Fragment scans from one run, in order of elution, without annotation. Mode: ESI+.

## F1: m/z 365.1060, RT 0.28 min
365.1097|100 309.1698|37 203.0543|36 139.9238|32
156.0355|32 236.0076|31 273.0810|29 343.1502|28
90.9816|27 273.0565|27 119.0595|26 228.0386|25
217.0229|24 160.0583|22 205.0014|22 317.0717|22
182.0903|21 237.0114|21 201.8622|20 293.0209|20
168.0073|19 254.9491|19

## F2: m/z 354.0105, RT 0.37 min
218.1794|100 251.0068|92 311.0339|57 158.9449|54
191.9909|53 219.1832|53 149.0191|52 195.1361|52
332.0457|51 161.8938|50 351.2994|50 135.1211|50
253.0171|50 314.1054|48 105.1289|47 238.0050|47
313.2107|47 99.0056|45 161.0189|45 194.0091|45
129.0561|44 147.9957|43

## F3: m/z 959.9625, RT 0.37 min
958.0114|100 330.9044|82 724.3552|71 788.4930|71
495.9915|67 687.0928|66 691.9317|66 811.7520|62
829.8422|62 273.0136|59 612.1768|59 844.4210|59
311.2621|57 341.8022|56 371.1595|56 429.0762|52
722.8029|52 696.9399|49 702.2193|44 538.8829|43
559.9849|41 922.0328|36

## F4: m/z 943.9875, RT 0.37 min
227.1349|100 757.0885|100 512.9491|94 829.7792|87
635.3569|85 764.4327|77 337.2991|69 588.7610|69
823.8510|69 881.0865|69 508.9366|67 659.1925|67
824.9766|67 724.9338|62 644.1453|60 748.9354|58
691.9736|56 507.9135|52 386.8376|50 775.4574|50
236.2582|46 247.1261|27

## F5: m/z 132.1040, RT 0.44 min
132.1002|100 113.9669|52 130.1616|44 115.9809|24

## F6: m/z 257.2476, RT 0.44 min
257.2485|100 195.9681|57 240.0663|55 242.0314|52
105.0737|47 117.0959|47 118.1016|43 239.0899|43
227.9753|42 145.1285|41 203.0257|41 213.0598|41
171.9351|39 156.9864|38 199.2018|34 227.0808|34
230.0563|34 142.0811|33 198.9462|32 241.0602|30
216.9729|28 205.0325|27

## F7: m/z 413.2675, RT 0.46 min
413.2686|100 132.1146|52 312.6963|49 348.2822|42
342.1886|38 411.0979|38 312.8264|37 301.1429|35
371.1864|35 323.9869|31 411.2552|30 324.1624|30
388.1970|30 364.8758|29 233.8175|25 353.1419|24
342.2401|23 384.2040|18 236.9807|4

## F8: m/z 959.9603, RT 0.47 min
959.9694|100 385.1642|47 948.3041|38 716.9395|36
842.4676|34 741.9698|32 958.0135|32 899.1595|28
878.5543|25 662.7484|22 835.2628|20 477.1300|19
637.9329|19 815.1291|18 957.9561|18 835.9186|14
651.9622|12 153.1874|5 542.5919|5

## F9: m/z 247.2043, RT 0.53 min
203.0344|100 135.1210|45 227.0508|44 243.0851|43
245.0094|37 157.1236|36 231.2229|35 245.0794|35
114.0963|34 145.9642|33 245.1434|33 227.1707|30
121.9648|29 211.9284|28 244.9160|28 167.1441|26
146.8961|25 245.1008|24 245.2275|23 230.9718|22
223.9459|21 245.0884|16

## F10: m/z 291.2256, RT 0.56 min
160.1352|100 161.1400|21 133.9508|21 113.0867|19
273.2028|18 112.0774|17 233.7961|16 227.9572|15
179.0126|15 230.2102|15 274.0535|15 155.0401|14
253.1911|14 283.8985|14 143.9588|14 250.8848|14
241.8641|13 252.0903|13 144.1070|13 273.2212|12
173.0563|12 151.1106|12

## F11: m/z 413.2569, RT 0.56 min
285.1438|100 267.9471|92 395.9554|92 282.2378|82
228.1165|76 229.8299|69 148.9680|68 257.9664|68
355.2128|63 227.1707|60 311.1706|58 353.0931|56
365.2405|56 195.0943|55 317.2343|55 346.0387|52
380.0297|50 389.1893|50 399.3523|50 386.7864|47
410.3192|47 211.0052|42

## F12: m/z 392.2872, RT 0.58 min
149.0253|100 279.1629|30 167.0365|28 329.9384|22
222.2071|19 312.1698|19 121.0304|18 331.8788|18
143.9540|17 352.1903|17 357.2335|17 244.8662|16
311.1638|16 134.9476|16 151.9803|16 173.0720|15
311.0794|15 150.0283|15 254.2276|14 270.0687|13
368.2017|13 307.1537|13

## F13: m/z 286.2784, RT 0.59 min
253.1246|100 253.2006|91 210.8723|88 220.9985|85
270.1374|83 157.0038|81 126.9711|80 139.9895|78
245.0001|71 193.9951|69 244.1132|69 284.1333|69
101.0616|66 229.2186|66 181.9884|64 242.9982|64
148.0005|59 269.1244|58 284.2876|53 268.0970|47
227.2067|30 244.0665|24

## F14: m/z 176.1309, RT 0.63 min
158.0038|100 138.1238|59 159.1002|51 116.9765|50
131.1282|50 158.1282|45 158.9576|44 174.1154|38
132.9644|36 149.9605|36 159.1178|36 149.0286|33
115.0440|25 129.1169|20 133.0126|10

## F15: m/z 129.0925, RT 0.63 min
111.9680|100 113.9708|94 113.0591|74

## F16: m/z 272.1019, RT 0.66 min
100.9415|100 232.9962|100 241.0382|100 255.0682|94
191.0404|91 113.1035|87 229.2192|85 255.2659|85
175.1488|83 219.1707|81 192.9568|79 213.1640|79
229.0507|72 231.1733|66 200.0027|64 211.9803|58
253.1496|55 233.9540|45 270.0618|42 192.0126|28
242.0867|17

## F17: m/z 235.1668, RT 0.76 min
235.1665|100 217.1215|37 131.0916|36 164.9870|36
191.9435|32 227.9868|30 156.9586|29 174.9723|29
159.9798|28 116.9643|27 218.1125|27 232.9930|26
176.9574|26 185.1236|26 219.0460|26 107.0512|25
132.9780|24 155.0671|24 217.1016|24 194.9633|23
200.0138|23 167.0640|21

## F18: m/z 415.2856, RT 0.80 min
413.2670|100 261.9122|47 372.0101|41 118.9460|35
132.9849|32 299.0564|32 378.2812|30 372.1906|29
389.2435|29 319.2892|29 410.7377|29 246.8846|26
301.1421|26 242.9573|21 395.9268|18 413.3675|14
355.1483|13 309.1233|11 378.4167|11 283.1774|10
341.2385|10

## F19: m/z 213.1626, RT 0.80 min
213.1614|100 141.9859|32 99.9581|31 143.9943|30
202.1217|30 165.9085|28 81.8982|24 153.1032|24
153.0540|24 199.1647|23 170.1109|21 177.9435|21
195.1355|20 174.9880|20 211.1349|18 211.1551|17
79.9969|14 180.1216|8 211.0944|7

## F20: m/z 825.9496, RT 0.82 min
716.9071|100 185.0534|92 335.2586|92 454.3984|82
268.0218|80 747.7474|76 607.9487|74 547.7697|73
536.8375|65 685.1318|65 712.9642|63 734.8413|63
785.9066|63 221.0811|61 641.8835|57 466.8311|55
763.7769|55 366.7631|53 503.2502|51 521.9157|47
727.1151|47 624.8308|41

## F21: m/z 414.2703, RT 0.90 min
341.2501|100 323.0201|98 370.2203|85 157.0860|83
194.0837|77 274.9469|75 245.1494|74 301.1494|70
251.0265|68 412.2400|68 133.0264|66 355.4189|62
270.8769|60 326.8872|59 286.9005|51 327.1787|51
370.2663|51 371.1936|49 294.7192|30 378.9401|19

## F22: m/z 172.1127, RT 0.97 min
125.9861|100 153.9614|58 112.9617|53 113.9686|51
156.1023|44 119.8814|42 92.9009|40 132.0069|38
126.9641|35 138.9600|34 127.9842|33 116.9752|27
110.0785|23 170.1650|19

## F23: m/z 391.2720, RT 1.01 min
149.0261|100 311.1641|76 350.4168|35 370.6992|32
199.0921|31 279.1570|31 173.0824|30 210.9531|30
222.9403|29 327.1643|29 318.0996|26 309.1518|26
371.8956|26 259.0157|25 261.1499|25 332.9707|25
371.2051|25 373.1055|25 312.1823|24 352.1879|24
310.1358|24 308.1344|22

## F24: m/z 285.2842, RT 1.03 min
209.2311|100 113.1353|95 154.9856|91 177.9545|91
226.9098|91 96.0128|79 141.1622|79 253.1055|79
266.0740|77 264.9586|75 225.0341|70 283.0842|67
166.8560|65 227.9993|65 172.1151|63 223.0860|63
195.0859|61 267.1301|61 201.0823|60 191.0214|58
283.2784|56 269.1602|54

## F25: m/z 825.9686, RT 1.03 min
825.9755|100 720.0922|29 490.8854|26 736.2073|26
668.0454|26 336.9992|24 719.3341|24 458.5144|23
785.6952|23 725.1422|21 537.5436|20 471.3528|20
787.8777|17 733.8981|16 381.1438|15 459.1368|14
565.2428|10 146.1710|3 456.2630|3

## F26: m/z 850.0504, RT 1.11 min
807.9792|100 441.8697|56 157.0859|52 786.1404|49
737.9081|48 360.0859|46 281.0584|45 770.8434|41
758.9442|40 731.8983|39 590.8185|36 235.1639|35
632.8749|34 475.8431|32 626.8566|32 850.0575|31
807.7013|29 743.3511|28 450.8714|26 612.6039|23
847.2899|17 421.8018|14

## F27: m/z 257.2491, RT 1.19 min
257.2461|100 195.1162|51 239.1541|48 173.9892|47
199.0610|47 155.9804|43 235.0114|42 134.9613|39
227.9028|39 202.1134|38 168.9833|37 241.0536|37
216.0092|36 216.9813|33 240.2478|32 219.0175|30
213.9143|26 221.0336|26 117.0440|18 159.1152|9
203.7690|5

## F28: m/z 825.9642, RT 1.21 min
825.9720|100 282.9098|39 643.9066|37 671.3818|34
678.0086|34 707.0461|33 578.0176|33 650.8942|33
730.9135|33 261.0564|30 737.0976|30 639.8328|30
414.2827|29 780.9377|28 349.7909|27 593.0312|27
646.2316|27 707.3583|27 742.2719|26 528.7664|25
538.5954|24 399.0456|22

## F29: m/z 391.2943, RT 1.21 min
149.0238|100 375.3573|22 314.0061|21 311.1590|21
149.0650|21 150.0335|20 195.1246|20 329.1721|19
167.0359|18 308.1760|18 262.1476|17 316.9575|17
279.1514|17 373.2436|17 237.0652|16 255.9467|16
347.8805|16 311.1720|16 254.0147|15 298.1075|15
346.0974|15 165.0357|14

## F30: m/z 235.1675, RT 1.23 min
192.9789|100 193.9948|72 168.9936|66 156.0724|65
89.0067|61 105.0654|60 207.1234|60 123.0417|59
84.9389|57 174.0575|55 189.0514|54 158.9295|50
176.1193|50 178.0100|48 179.1216|46 193.9145|46
216.1555|45 113.9601|44 218.8408|44 164.9871|43
217.9879|43 200.9325|41

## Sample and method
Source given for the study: Homo sapiens
Acquired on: maXis
Study: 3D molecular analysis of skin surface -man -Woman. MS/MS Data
